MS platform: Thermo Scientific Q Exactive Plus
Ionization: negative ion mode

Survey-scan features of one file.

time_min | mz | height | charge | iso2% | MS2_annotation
3.90 | 259.131 | 6.2e6 | 1 | 1 |
3.93 | 277.120 | 1.8e6 | 1 | 1 |
4.05 | 229.157 | 3.8e6 | 1 | 1 | C11H21N2O3-
4.13 | 89.025 | 2.2e6 | - | - |
4.14 | 117.056 | 2.7e7 | 1 | 1 |
4.21 | 149.028 | 1.6e6 | 1 | 4 |
4.23 | 89.025 | 2.1e6 | - | - |
4.39 | 161.083 | 3.8e6 | 1 | 1 | C7H13O4-
4.41 | 229.157 | 9.0e6 | 1 | 1 |
4.48 | 221.094 | 2.9e6 | 1 | - |
4.52 | 203.083 | 2.2e7 | 1 | 1 |
4.52 | 407.174 | 2.0e6 | 1 | 4 |
4.53 | 89.025 | 2.1e6 | - | - |
4.55 | 251.114 | 2.1e6 | 1 | - |
4.56 | 181.051 | 1.3e7 | 1 | 1 |
4.56 | 227.141 | 4.7e6 | 1 | - |
4.58 | 172.992 | 1.4e6 | 1 | 4 |
4.63 | 89.025 | 1.8e6 | - | - |
4.67 | 89.025 | 2.0e6 | - | - |
4.69 | 371.063 | 2.1e6 | 1 | 3 |
4.70 | 230.014 | 1.3e6 | 1 | 5 |
4.74 | 293.115 | 2.0e6 | 1 | 1 |
4.78 | 89.025 | 1.8e6 | - | - |
4.81 | 229.156 | 6.1e6 | 1 | 1 |
4.83 | 94.030 | 1.6e6 | 1 | - |
4.85 | 138.020 | 2.3e6 | 1 | - |
4.85 | 89.025 | 1.9e6 | - | - |
4.89 | 273.008 | 1.3e6 | 1 | 5 | C10H9O7S-
4.90 | 209.094 | 1.7e7 | 1 | - | C10H13N2O3-
4.90 | 165.104 | 1.8e6 | 1 | - |
4.98 | 137.025 | 1.6e6 | - | - |
5.07 | 175.062 | 2.0e6 | 1 | - |
5.10 | 93.035 | 1.7e6 | - | - |
5.12 | 137.025 | 7.3e6 | 1 | 1 |
5.12 | 93.035 | 2.0e6 | 1 | - |
5.13 | 295.141 | 2.5e6 | 1 | 2 |
5.13 | 305.071 | 1.8e6 | 1 | 4 | C12H17O7S-
5.13 | 89.025 | 1.8e6 | - | - |
5.14 | 153.020 | 1.9e6 | 1 | 1 |
5.17 | 89.025 | 1.8e6 | - | - |
5.20 | 433.115 | 1.6e6 | 1 | 4 |
5.21 | 303.019 | 1.7e6 | 1 | 4 |
5.24 | 369.030 | 1.3e6 | 1 | 4 |
5.26 | 161.082 | 2.3e6 | 1 | - |
5.28 | 243.172 | 4.6e6 | 1 | 1 |
5.31 | 89.025 | 1.8e6 | - | - |
5.34 | 258.992 | 7.7e6 | 1 | 4 | C9H7O7S-
5.36 | 361.097 | 4.4e6 | 1 | 4 |
5.39 | 239.998 | 1.3e6 | 1 | 4 |
5.43 | 181.051 | 1.5e7 | 1 | 1 |
5.46 | 273.008 | 9.8e6 | 1 | 4 |
5.47 | 89.025 | 1.9e6 | - | - |
5.48 | 129.056 | 1.8e6 | 1 | - |
5.55 | 263.141 | 1.7e6 | 1 | 1 | Valylphenylalanine, C14H20N2O3 [M-H]-
5.59 | 268.136 | 3.3e6 | 1 | 1 |
5.59 | 339.167 | 2.6e6 | 1 | 2 |
5.63 | 223.109 | 2.5e6 | 1 | 1 |
5.63 | 89.025 | 2.0e6 | - | - |
5.66 | 165.019 | 1.3e7 | 1 | 1 |
5.67 | 305.071 | 1.7e7 | 1 | 4 |
5.67 | 121.030 | 2.4e6 | 1 | - |
5.68 | 89.025 | 1.9e6 | - | - |
5.71 | 243.172 | 5.3e6 | 1 | 1 |
5.73 | 179.035 | 2.9e6 | 1 | 1 |
5.76 | 89.025 | 1.7e6 | - | - |
5.76 | 327.146 | 1.4e6 | 1 | 2 |
5.76 | 281.140 | 1.4e6 | 1 | 2 |
5.89 | 89.025 | 1.7e6 | - | - |
5.98 | 383.193 | 2.5e6 | 1 | 3 |
5.98 | 220.062 | 1.3e6 | 1 | - | C11H10NO4-
6.00 | 285.171 | 2.8e6 | 1 | 1 |
6.01 | 89.025 | 1.8e6 | - | - |
6.01 | 243.172 | 6.2e6 | 1 | 1 |
6.07 | 131.072 | 1.8e7 | - | - | C6H11O3-
6.12 | 281.140 | 1.3e7 | 1 | 1 |
6.13 | 131.071 | 4.0e7 | - | - | C6H11O3-
6.19 | 89.025 | 1.5e6 | - | - |
6.21 | 89.025 | 1.9e6 | - | - |
6.24 | 131.071 | 8.4e7 | 1 | 1 |
6.26 | 172.098 | 1.4e6 | 1 | - |
6.28 | 89.025 | 1.8e6 | - | - | C3H5O3-
6.32 | 427.219 | 2.2e6 | 1 | 3 |
6.50 | 595.131 | 2.5e6 | 1 | 6 | C26H27O16-
6.53 | 239.093 | 3.4e6 | 1 | 1 |
6.53 | 89.025 | 1.6e6 | - | - |
6.54 | 172.098 | 2.0e6 | 1 | - |
6.55 | 225.114 | 7.2e6 | 1 | 1 | C12H17O4-
6.60 | 89.025 | 1.6e6 | - | - |
6.61 | 471.246 | 1.9e6 | 1 | 5 |
6.67 | 209.046 | 2.8e6 | 1 | 1 |
6.71 | 277.156 | 2.0e6 | 1 | 1 |
6.77 | 165.056 | 1.4e6 | - | - | C9H9O3-
6.88 | 515.272 | 2.2e6 | 1 | 5 |
6.89 | 165.056 | 1.7e7 | 1 | - |
6.93 | 173.082 | 1.4e6 | 1 | - |
6.98 | 195.067 | 3.9e6 | 1 | - |
7.00 | 89.025 | 1.8e6 | - | - |
7.01 | 165.056 | 8.2e7 | 1 | - |
7.01 | 147.045 | 4.4e6 | 1 | - |
7.01 | 119.050 | 2.0e6 | 1 | - |
7.01 | 331.119 | 1.8e6 | 1 | 3 | C18H19O6-
7.06 | 387.109 | 3.1e6 | 1 | 3 |
7.12 | 567.137 | 2.7e6 | 1 | 6 |
7.13 | 559.298 | 1.6e6 | 1 | 6 |
7.14 | 206.083 | 2.3e6 | 1 | - |
7.14 | 333.008 | 1.6e6 | 1 | 4 | C15H9O7S-
7.21 | 537.126 | 1.6e6 | 1 | 6 |
7.28 | 193.051 | 5.1e6 | 1 | 1 |
7.30 | 245.094 | 5.3e6 | 1 | 1 |
7.31 | 223.062 | 4.2e6 | 1 | 1 |
7.35 | 603.325 | 1.4e6 | 1 | 6 |
7.36 | 217.109 | 2.7e6 | 1 | - |
7.47 | 204.067 | 2.4e7 | 1 | - |
7.47 | 89.025 | 1.7e6 | - | - |
7.51 | 89.025 | 1.6e6 | - | - |
7.55 | 647.351 | 1.4e6 | 1 | 8 |
7.60 | 333.008 | 2.0e7 | 1 | 4 | C15H9O7S-
7.61 | 723.403 | 1.7e6 | 1 | 8 |
7.62 | 637.142 | 2.8e6 | 1 | 8 | C28H29O17-
7.65 | 89.025 | 1.7e6 | - | - |
7.69 | 335.024 | 1.8e6 | 1 | 4 | C15H11O7S-
7.74 | 363.019 | 2.0e6 | 1 | 4 |
7.78 | 767.452 | 1.5e6 | 1 | 10 |
7.90 | 289.166 | 1.3e6 | 1 | - | C14H25O6-
7.94 | 241.109 | 2.2e7 | 1 | 1 |
7.95 | 811.479 | 1.9e6 | 1 | 12 |
7.95 | 197.119 | 1.7e6 | 1 | - |
7.95 | 89.025 | 1.7e6 | - | - |
7.97 | 287.151 | 1.7e6 | 1 | 2 |
8.03 | 283.068 | 2.0e6 | 1 | 6 |
8.06 | 89.025 | 1.5e6 | - | - |
8.10 | 855.532 | 1.7e6 | 1 | 12 |
8.12 | 609.147 | 2.5e6 | 1 | 7 | C27H29O16-
8.21 | 579.137 | 1.4e6 | 1 | 7 |
8.21 | 89.025 | 1.4e6 | - | - |
8.22 | 187.098 | 5.9e6 | 1 | 1 |
8.25 | 899.560 | 1.8e6 | 1 | 13 |
8.26 | 89.025 | 1.6e6 | - | - |
8.27 | 609.147 | 2.6e6 | 1 | 7 |
8.27 | 243.124 | 1.7e6 | 1 | 1 |
8.33 | 89.025 | 1.5e6 | - | - |
8.39 | 943.572 | 1.6e6 | 1 | 16 |
8.40 | 579.137 | 1.9e6 | 1 | 6 | C26H27O15-
8.41 | 351.019 | 2.1e6 | 1 | 4 |
8.44 | 243.124 | 1.8e6 | 1 | 1 | C12H19O5-
8.45 | 137.025 | 1.6e6 | 1 | - |
8.51 | 987.599 | 1.5e6 | 1 | 16 |
8.54 | 89.025 | 1.5e6 | - | - |
8.64 | 349.003 | 1.3e7 | 1 | 4 | C15H9O8S-
8.64 | 1031.627 | 1.5e6 | 1 | 18 |
8.64 | 89.025 | 1.5e6 | - | - |
8.68 | 241.109 | 1.5e6 | 1 | 1 |
8.75 | 317.151 | 1.4e6 | 1 | 2 | C17H21N2O4-
8.76 | 89.025 | 1.5e6 | - | - |
8.86 | 199.098 | 1.6e6 | 1 | - |
8.94 | 89.025 | 1.4e6 | - | - |
8.95 | 283.119 | 1.7e6 | 1 | 1 | C14H19O6-
9.03 | 317.151 | 1.4e6 | 1 | 2 | C17H21N2O4-
9.17 | 267.124 | 2.5e6 | 1 | 1 |
9.19 | 253.051 | 1.2e7 | 1 | - |
9.25 | 112.986 | 1.4e6 | - | - |
9.27 | 255.067 | 2.8e7 | 1 | 1 |
9.27 | 89.025 | 1.6e6 | - | - |
9.29 | 483.237 | 1.3e6 | 1 | 4 | C21H40O10P-
9.30 | 89.025 | 1.4e6 | - | - |
9.41 | 89.025 | 1.5e6 | - | - |
9.43 | 89.025 | 1.3e6 | - | - |
9.47 | 283.062 | 1.9e6 | 1 | 2 |
9.50 | 589.304 | 1.2e7 | 1 | 7 |
9.55 | 89.025 | 1.4e6 | - | - |
9.61 | 89.025 | 1.4e6 | - | - |
9.63 | 301.036 | 2.3e6 | 1 | 2 |
10.14 | 407.281 | 1.8e6 | 1 | 4 | C24H39O5-
10.27 | 501.211 | 4.5e6 | 1 | 8 |
10.30 | 271.061 | 4.2e7 | 1 | 2 |
10.30 | 89.025 | 1.5e6 | - | - |
10.30 | 112.986 | 1.3e6 | - | - |
10.32 | 89.025 | 1.3e6 | - | - |
10.34 | 89.024 | 1.3e6 | - | - |
10.43 | 89.025 | 1.3e6 | - | - |
10.54 | 89.024 | 1.3e6 | - | - |
10.60 | 290.144 | 2.0e6 | 1 | 4 |
10.66 | 112.986 | 1.3e6 | - | - |
10.67 | 269.046 | 1.3e7 | 1 | 2 |
10.68 | 89.025 | 1.3e6 | - | - |
10.85 | 285.041 | 1.5e6 | 1 | 2 |
10.91 | 89.024 | 1.3e6 | - | - |
10.93 | 112.986 | 1.4e6 | - | - |
10.95 | 345.229 | 8.4e6 | 1 | 3 | C18H33O6-
11.07 | 314.144 | 1.4e6 | 1 | 6 | C15H24NO4S-
11.07 | 112.986 | 1.4e6 | - | - |
11.09 | 587.288 | 1.4e6 | 1 | 7 |
11.09 | 315.051 | 2.0e6 | 1 | 2 | C16H11O7-
11.09 | 89.024 | 1.4e6 | - | - |
11.11 | 453.286 | 3.9e7 | 1 | 5 |
11.11 | 407.280 | 3.1e7 | 1 | 4 |
11.11 | 815.592 | 3.6e6 | 1 | 16 |
11.11 | 470.276 | 2.1e6 | 1 | 4 |
11.11 | 475.268 | 1.5e6 | 1 | 6 |
11.11 | 492.297 | 1.4e6 | 1 | 6 | C27H42NO7-
